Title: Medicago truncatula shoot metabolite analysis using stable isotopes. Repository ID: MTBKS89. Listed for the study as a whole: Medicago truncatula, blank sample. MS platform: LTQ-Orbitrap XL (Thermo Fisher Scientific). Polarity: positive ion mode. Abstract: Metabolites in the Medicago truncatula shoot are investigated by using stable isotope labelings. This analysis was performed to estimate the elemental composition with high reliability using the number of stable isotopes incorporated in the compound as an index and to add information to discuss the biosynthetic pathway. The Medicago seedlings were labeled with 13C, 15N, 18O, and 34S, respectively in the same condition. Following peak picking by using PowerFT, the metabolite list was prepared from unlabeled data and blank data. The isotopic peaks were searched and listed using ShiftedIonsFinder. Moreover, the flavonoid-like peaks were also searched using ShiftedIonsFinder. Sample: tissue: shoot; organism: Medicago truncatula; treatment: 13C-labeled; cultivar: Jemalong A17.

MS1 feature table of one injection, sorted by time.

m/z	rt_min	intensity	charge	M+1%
291.167	12.16	2.6e6	-	-
320.201	12.16	2.1e6	1	6
319.198	12.16	1.8e6	-	-
297.126	12.16	1.6e6	1	4
296.122	12.16	1.4e6	-	-
290.163	12.16	1.4e6	-	-
275.144	12.16	1.1e6	1	4
318.195	12.16	9.6e5	-	-
274.140	12.16	9.6e5	-	-
295.119	12.16	7.3e5	-	-
332.141	12.28	6.6e5	-	-
138.122	12.41	1.5e6	-	-
221.092	12.44	1.5e6	1	13
137.119	12.50	3.1e6	1	5
132.102	12.50	7.0e5	-	-
138.122	12.53	8.1e6	1	0
136.116	12.53	2.3e6	1	2
134.109	12.53	7.1e5	-	-
138.122	12.55	8.8e6	1	0
137.119	12.55	6.7e6	1	2
135.112	12.55	9.8e5	-	-
136.115	12.58	3.1e6	1	1
269.161	12.60	7.3e5	1	13
323.623	12.69	1.4e6	1	25
323.122	12.69	1.3e6	-	-
324.125	12.69	9.7e5	2	36
322.620	12.69	9.6e5	-	-
397.166	12.72	7.9e5	-	-
191.112	12.81	9.1e5	-	-
138.122	12.89	6.8e6	1	0
137.119	12.89	5.5e6	1	1
137.119	12.92	6.0e6	1	1
136.115	12.92	2.7e6	1	2
132.102	12.92	9.1e5	-	-
135.112	12.92	8.2e5	1	5
138.122	12.95	7.4e6	1	0
277.134	13.00	1.5e6	-	-
276.131	13.00	1.1e6	-	-
278.138	13.00	9.7e5	-	-
335.148	13.00	7.6e5	-	-
